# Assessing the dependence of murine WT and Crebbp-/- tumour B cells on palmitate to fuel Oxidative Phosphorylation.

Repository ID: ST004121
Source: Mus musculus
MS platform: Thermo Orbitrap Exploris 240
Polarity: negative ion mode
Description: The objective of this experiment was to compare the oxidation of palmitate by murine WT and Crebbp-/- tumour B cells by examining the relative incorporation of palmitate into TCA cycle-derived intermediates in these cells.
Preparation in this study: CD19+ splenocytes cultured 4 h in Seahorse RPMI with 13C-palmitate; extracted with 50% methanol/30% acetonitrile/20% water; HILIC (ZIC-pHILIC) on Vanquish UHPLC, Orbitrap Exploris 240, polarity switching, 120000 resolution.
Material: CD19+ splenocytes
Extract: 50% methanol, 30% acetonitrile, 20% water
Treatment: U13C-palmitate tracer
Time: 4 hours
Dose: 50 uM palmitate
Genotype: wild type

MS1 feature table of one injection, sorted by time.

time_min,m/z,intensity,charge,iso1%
6.19,173.829,4.6e4,-,-
6.19,326.125,3.7e4,-,-
6.19,282.098,3.4e4,-,-
6.21,191.020,5.4e5,1,7
6.21,226.013,1.8e5,-,-
6.21,310.130,1.6e5,1,16
6.21,268.901,1.6e5,-,-
6.21,187.098,1.2e5,-,-
6.21,388.877,4.5e4,-,-
6.22,147.030,2.5e5,-,-
6.22,167.837,2.2e5,-,-
6.22,294.993,1.8e5,-,-
6.22,215.056,1.4e5,-,-
6.22,243.087,1.0e5,-,-
6.22,228.009,7.8e4,-,-
6.22,311.114,7.0e4,-,-
6.22,246.054,6.6e4,-,-
6.22,329.153,6.3e4,-,-
6.22,216.088,5.8e4,-,-
6.22,206.031,5.3e4,-,-
6.22,312.145,3.7e4,-,-
6.22,135.895,3.7e4,-,-
6.22,390.875,3.5e4,-,-
6.22,316.140,3.3e4,-,-
6.22,327.109,3.2e4,-,-
6.24,457.145,5.3e5,1,13
6.24,515.104,3.5e5,1,15
6.24,130.957,2.1e5,-,-
6.24,668.233,1.3e5,1,27
6.24,242.103,8.7e4,-,-
6.24,133.051,8.5e4,-,-
6.24,726.192,7.9e4,-,-
6.24,189.077,5.5e4,-,-
6.24,728.188,5.2e4,-,-
6.24,379.945,4.9e4,-,-
6.24,446.019,4.1e4,-,-
6.24,786.147,4.0e4,-,-
6.24,296.114,3.9e4,-,-
6.24,366.016,3.6e4,-,-
6.25,212.928,2.0e5,-,-
